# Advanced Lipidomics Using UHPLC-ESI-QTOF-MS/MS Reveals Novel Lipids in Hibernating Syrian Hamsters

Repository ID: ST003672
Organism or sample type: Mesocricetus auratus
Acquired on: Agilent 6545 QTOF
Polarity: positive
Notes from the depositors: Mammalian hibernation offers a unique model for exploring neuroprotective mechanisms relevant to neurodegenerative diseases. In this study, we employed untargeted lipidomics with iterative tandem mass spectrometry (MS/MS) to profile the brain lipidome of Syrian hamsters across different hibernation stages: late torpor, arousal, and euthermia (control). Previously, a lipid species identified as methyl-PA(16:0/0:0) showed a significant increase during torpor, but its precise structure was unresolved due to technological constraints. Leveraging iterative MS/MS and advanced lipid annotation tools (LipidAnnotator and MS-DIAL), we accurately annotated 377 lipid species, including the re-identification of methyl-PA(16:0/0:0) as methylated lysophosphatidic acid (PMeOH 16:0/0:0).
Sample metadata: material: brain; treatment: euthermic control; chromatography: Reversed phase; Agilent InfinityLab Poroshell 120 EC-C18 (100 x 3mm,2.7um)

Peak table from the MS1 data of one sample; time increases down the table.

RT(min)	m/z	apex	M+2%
11.95	624.616	4.9e3	-
11.95	332.331	4.7e3	-
11.95	651.533	3.7e3	-
11.95	625.609	2.3e3	-
11.95	580.580	1.6e3	-
11.95	566.564	1.5e3	-
11.95	688.520	1.3e3	-
11.95	824.518	1.2e3	-
11.95	400.345	1.1e3	-
11.97	812.614	3.8e3	-
11.97	920.641	3.0e3	-
11.97	579.582	2.4e3	-
11.97	773.538	2.2e3	-
11.97	628.549	2.1e3	-
11.97	753.636	1.9e3	-
11.97	540.529	1.7e3	-
11.97	586.457	1.2e3	-
11.99	628.602	4.4e3	-
11.99	769.632	4.0e3	-
11.99	741.601	3.4e3	-
11.99	766.576	3.1e3	-
11.99	583.564	2.8e3	-
11.99	922.652	2.6e3	-
11.99	839.703	2.5e3	-
11.99	768.655	1.7e3	-
11.99	741.635	1.7e3	-
11.99	327.202	1.4e3	-
11.99	601.474	1.4e3	-
11.99	753.667	1.3e3	-
11.99	694.631	1.3e3	-
11.99	699.596	1.1e3	-
11.99	636.578	9.4e2	-
12.00	853.637	5.1e3	-
12.00	550.628	4.9e3	-
12.00	918.667	4.8e3	-
12.00	792.589	4.0e3	-
12.00	788.556	2.5e3	-
12.00	622.523	1.9e3	-
12.00	894.622	1.8e3	-
12.00	772.619	1.8e3	-
12.00	539.515	1.3e3	-
12.00	568.547	1.2e3	-
12.00	880.611	1.2e3	-
12.00	415.274	1.0e3	-
12.02	830.603	5.0e3	-
12.02	852.586	2.2e3	-
12.02	715.589	1.5e3	-
12.02	682.628	1.4e3	-
12.02	695.630	1.3e3	-
12.02	725.604	1.3e3	-
12.02	709.648	1.0e3	-
12.02	833.241	9.7e2	-
12.04	596.586	4.8e3	-
12.04	643.597	2.7e3	-
12.04	787.553	2.5e3	-
12.04	585.445	2.3e3	-
12.04	664.591	1.9e3	-
12.04	865.722	1.6e3	-
12.04	752.658	1.3e3	-
12.04	833.609	1.2e3	-
12.04	790.566	1.1e3	-
12.05	882.750	4.9e3	-
12.05	621.520	4.1e3	-
12.05	724.687	2.8e3	-
12.05	675.533	2.8e3	-
12.05	537.533	2.5e3	-
12.05	737.539	2.5e3	-
12.05	782.669	1.8e3	-
12.05	534.443	1.5e3	-
12.05	554.531	1.3e3	-
12.05	597.581	1.3e3	-
12.05	750.553	1.1e3	-
12.05	563.467	1.1e3	-
12.05	711.623	9.7e2	-
12.05	611.575	9.3e2	-
12.07	868.678	4.2e3	-
12.07	799.676	3.9e3	-
12.07	680.480	2.6e3	-
12.07	104.107	2.3e3	-
12.07	634.611	2.1e3	-
12.07	758.221	1.2e3	-
12.07	651.604	1.1e3	-
12.07	242.284	1.1e3	-
12.07	612.564	1.0e3	-
12.09	697.652	4.2e3	-
12.09	155.154	4.2e3	-
12.09	623.573	3.4e3	-
12.09	655.564	3.1e3	-
12.09	846.621	2.5e3	-
12.09	920.682	2.1e3	-
12.09	360.362	1.8e3	-
12.09	100.076	1.6e3	-
12.09	608.607	1.5e3	-
12.09	525.499	1.4e3	-
12.09	660.612	1.4e3	-
12.09	799.248	1.4e3	-
12.10	593.597	5.0e3	-
12.10	827.697	4.5e3	-
12.10	854.650	4.1e3	-
12.10	695.555	3.2e3	-
12.10	757.644	3.1e3	-
12.10	833.700	2.6e3	-
12.10	781.667	2.5e3	-
12.10	865.708	1.6e3	-
12.10	615.569	8.7e2	-
12.12	801.679	4.1e3	-
12.12	937.739	3.7e3	-
12.12	872.644	3.6e3	-
12.12	884.572	3.5e3	-
12.12	844.681	3.4e3	-
12.12	599.461	3.4e3	-
12.12	926.737	1.9e3	-
12.12	770.646	1.6e3	-
12.12	892.661	1.4e3	-
12.12	867.737	1.4e3	-
12.12	740.637	1.2e3	-
12.12	870.688	1.1e3	-
12.12	400.345	9.5e2	-
12.12	430.293	8.2e2	-
12.14	648.592	4.7e3	-
12.14	679.563	3.3e3	-
12.14	653.548	2.8e3	-
12.14	910.588	2.3e3	-
12.14	858.700	2.1e3	-
12.14	914.733	2.1e3	-
12.14	667.507	1.9e3	-
12.14	868.603	1.3e3	-
12.14	517.419	1.3e3	-
12.14	143.125	1.3e3	-
12.14	683.597	1.1e3	-
12.15	832.616	4.7e3	-
12.15	826.674	4.5e3	-
12.15	627.532	4.2e3	-
12.15	613.476	3.6e3	-
12.15	553.530	3.0e3	-
12.15	622.578	2.3e3	-
12.15	854.597	2.3e3	-
12.15	763.552	2.2e3	-
12.15	579.536	2.1e3	-
12.15	644.494	1.9e3	-
12.15	538.398	1.8e3	-
12.15	884.726	1.3e3	-
12.15	716.633	1.2e3	-
12.17	822.680	4.7e3	-
12.17	605.550	4.5e3	-
12.17	553.369	1.5e3	-
12.17	750.407	1.5e3	-
12.17	681.614	1.4e3	-
12.17	298.346	1.4e3	-
12.17	878.660	1.3e3	-
12.17	642.580	1.1e3	-
12.17	858.621	7.9e2	-
12.19	794.687	4.3e3	-
12.19	795.684	3.7e3	37
12.19	671.558	3.3e3	-
12.19	687.534	2.2e3	-
12.19	631.565	2.1e3	-
12.19	667.604	1.8e3	-
12.19	165.965	1.5e3	-
12.19	847.625	1.5e3	-
12.19	688.520	1.3e3	-
12.19	616.585	1.3e3	-
12.19	767.433	1.2e3	-
12.19	893.753	7.8e2	-
12.19	364.342	7.6e2	-
12.20	603.532	3.6e3	-
12.20	598.577	2.4e3	-
12.20	551.542	2.3e3	-
12.20	599.574	2.2e3	-
12.20	657.610	1.4e3	-
12.22	823.713	2.6e3	-
12.22	776.653	2.3e3	-
12.22	607.571	1.7e3	-
12.22	665.618	1.1e3	-
12.22	597.578	8.2e2	-
12.24	857.718	3.7e3	-
12.24	889.764	3.4e3	-
12.24	697.610	3.3e3	-
12.24	860.712	1.4e3	-
12.24	783.681	1.2e3	-
12.24	638.615	1.1e3	-
12.24	924.014	9.7e2	-
12.24	202.217	9.6e2	-
12.24	110.084	8.4e2	-
12.25	798.639	4.6e3	-
12.25	772.622	4.3e3	-
12.25	790.676	3.6e3	-
12.25	656.581	2.5e3	-
12.25	842.710	2.4e3	-
12.25	841.718	1.7e3	-
12.25	794.604	1.6e3	-
12.25	879.713	1.5e3	-
12.25	653.639	1.3e3	-
12.25	760.582	1.1e3	-
12.25	623.505	1.1e3	-
12.25	1074.855	9.8e2	-
12.25	594.596	9.1e2	-
12.25	403.234	8.5e2	-
12.27	920.311	2.0e3	-
12.27	824.718	2.0e3	-
12.27	922.310	1.4e3	-
12.27	768.668	9.9e2	-
12.27	569.434	8.6e2	-
12.29	333.335	1.5e3	-
12.29	607.612	1.3e3	-
12.29	479.405	1.1e3	-
12.29	419.351	9.3e2	-
12.29	681.644	7.1e2	-
12.30	838.706	3.8e3	-
12.30	928.747	2.8e3	-
12.30	902.732	2.8e3	-
12.30	163.968	2.5e3	-
12.30	818.662	2.4e3	-
12.30	892.675	2.2e3	-
12.30	809.698	2.1e3	-
12.30	568.561	1.7e3	-
12.30	1087.796	7.2e2	-
12.32	674.609	3.9e3	-
12.32	589.530	3.8e3	-
12.32	650.644	3.6e3	-
12.32	682.680	2.4e3	-
12.32	679.564	2.3e3	-
12.32	866.662	1.8e3	-
12.32	826.706	1.4e3	-
12.32	729.614	1.1e3	-
12.32	646.602	8.6e2	-
12.32	749.639	7.2e2	-
12.34	1054.296	4.7e3	-
12.34	720.697	4.0e3	-
12.34	695.537	2.4e3	-
12.34	752.718	1.7e3	-
12.34	625.615	1.4e3	-
12.34	991.937	1.3e3	-
12.34	865.794	7.5e2	-
12.34	950.905	7.1e2	-
12.35	694.681	4.4e3	-
12.35	726.707	2.0e3	-
12.35	1495.959	1.3e3	-
12.35	636.634	1.2e3	-
12.35	628.551	1.1e3	-
12.35	630.601	9.2e2	-
12.35	698.666	8.7e2	-
12.35	682.596	8.5e2	-
12.35	777.668	7.3e2	-
12.35	896.710	7.2e2	-
12.37	866.705	2.5e3	-
12.37	1473.976	1.4e3	-
12.37	671.628	1.4e3	-
12.37	613.585	1.3e3	-
12.37	892.831	1.2e3	-
12.37	449.395	1.1e3	-
12.37	796.703	9.4e2	-
12.37	681.580	9.0e2	-
12.39	184.170	4.2e3	-
12.39	808.619	4.1e3	-
12.39	878.706	2.3e3	-
12.39	834.633	2.3e3	-
12.39	830.600	2.2e3	-
12.39	655.598	1.7e3	-
12.39	619.527	1.2e3	-
12.39	597.487	1.1e3	-
12.39	842.696	1.1e3	-
12.39	670.599	1.0e3	-
12.39	614.575	1.0e3	-
12.39	1499.988	9.9e2	-
12.39	724.689	8.4e2	-
12.39	767.432	8.3e2	-
12.39	781.701	7.2e2	-
12.40	817.712	3.2e3	-
12.40	1035.356	1.7e3	96
12.40	996.328	1.4e3	-
12.40	840.717	1.2e3	-
12.40	797.697	1.1e3	-
12.40	623.504	9.4e2	-
12.40	370.387	7.9e2	-
12.40	386.381	7.1e2	-
12.40	591.023	6.8e2	-
12.42	655.564	4.4e3	-
12.42	671.537	4.1e3	-
12.42	650.609	2.0e3	-
12.42	825.723	1.4e3	-
12.42	841.689	1.2e3	-
12.42	884.708	1.2e3	-
12.42	367.322	9.5e2	-
12.42	625.607	9.2e2	-
12.42	621.628	9.0e2	-
12.42	629.548	8.9e2	-
12.42	336.311	8.7e2	-
12.42	815.686	7.3e2	-
12.42	737.640	6.6e2	-
12.44	633.581	1.3e3	-
12.44	812.700	1.0e3	-
12.44	723.658	6.0e2	-
12.44	700.593	5.5e2	-
12.44	186.222	5.5e2	-
12.45	673.572	3.0e3	-
12.45	647.558	2.4e3	-
12.45	689.546	1.9e3	-
12.45	663.532	1.6e3	-
12.45	957.734	1.3e3	-
12.45	711.627	1.1e3	-
12.45	811.711	9.9e2	-
12.45	415.274	9.1e2	-
12.45	709.646	8.3e2	-
12.45	643.598	8.0e2	-
12.45	599.571	6.8e2	-
12.45	450.342	6.8e2	-
12.47	858.696	1.7e3	-
12.47	854.720	1.1e3	-
12.47	659.595	9.2e2	-
12.47	167.964	8.4e2	-
12.47	840.727	8.3e2	-
12.47	393.297	7.2e2	-
12.47	132.138	6.2e2	-
12.49	853.746	1.7e3	-
12.49	696.694	1.5e3	-
12.49	746.563	1.2e3	-
12.49	1497.972	1.1e3	-
12.49	649.518	8.4e2	-
12.49	845.611	5.7e2	-
12.49	882.568	5.6e2	-
12.50	851.745	3.7e3	-
12.50	657.581	2.8e3	-
12.50	579.572	1.6e3	-
12.50	653.631	1.5e3	-
12.50	740.721	1.4e3	-
12.50	712.682	1.3e3	-
12.50	385.178	1.2e3	-
12.50	631.564	1.1e3	-
12.50	635.604	1.1e3	-
12.50	119.089	1.1e3	-
12.50	1475.989	1.1e3	-
12.50	693.650	1.0e3	-
12.50	580.576	9.8e2	-
12.50	734.662	8.9e2	-
12.52	937.739	3.6e3	-
12.52	684.614	1.7e3	-
12.52	627.603	1.3e3	-
12.52	1523.989	1.2e3	-
12.52	1502.005	1.1e3	-
12.52	771.644	8.6e2	-
12.52	670.620	8.0e2	-
12.52	809.729	7.9e2	-
12.52	800.656	7.8e2	-
12.52	805.701	6.0e2	-
12.54	725.641	3.2e3	18
12.54	1110.375	2.6e3	46
12.54	1109.374	2.1e3	-
12.54	1070.348	1.6e3	-
12.54	867.763	1.5e3	-
12.54	625.519	1.5e3	-
12.54	1069.348	1.3e3	-
12.54	1068.348	1.2e3	-
12.54	656.583	1.0e3	-
12.54	585.478	9.3e2	-
12.54	465.388	9.3e2	-
12.54	158.154	8.2e2	-
12.54	683.594	7.7e2	-
12.55	856.710	2.7e3	-
12.55	830.698	1.9e3	-
12.55	753.547	1.8e3	-
12.55	1451.992	1.7e3	-
12.55	1473.974	1.6e3	-
12.55	702.657	1.3e3	-
12.55	971.751	9.8e2	-
12.55	477.367	5.6e2	-
12.55	586.462	5.6e2	-
12.57	986.770	9.6e2	-
12.57	992.940	8.8e2	-
12.57	751.657	8.6e2	-
12.57	427.388	7.5e2	-
12.57	680.665	6.5e2	-
12.59	1478.008	1.4e3	-
12.59	920.862	1.2e3	-
12.59	1499.989	1.1e3	-
12.60	898.727	1.2e3	-
12.60	575.500	1.1e3	-
12.60	788.616	7.7e2	-
12.60	399.023	6.7e2	-
12.60	188.965	5.9e2	-
12.62	737.556	3.1e3	-
12.62	855.704	2.6e3	-
12.62	852.748	2.4e3	-
12.62	800.715	1.9e3	-
12.62	601.518	1.4e3	-
12.62	777.669	9.7e2	-
12.62	653.637	8.5e2	-
12.62	846.694	8.0e2	-
12.62	894.692	6.9e2	-
12.64	872.710	4.1e3	18
12.64	710.712	2.5e3	-
12.64	826.717	9.1e2	-
12.64	345.232	8.3e2	-
12.64	309.228	7.3e2	-
12.64	477.311	7.2e2	-
12.64	466.368	6.0e2	-
12.64	628.999	5.9e2	-
12.64	707.666	5.8e2	-
12.65	865.761	3.3e3	-
12.65	1184.394	2.3e3	68
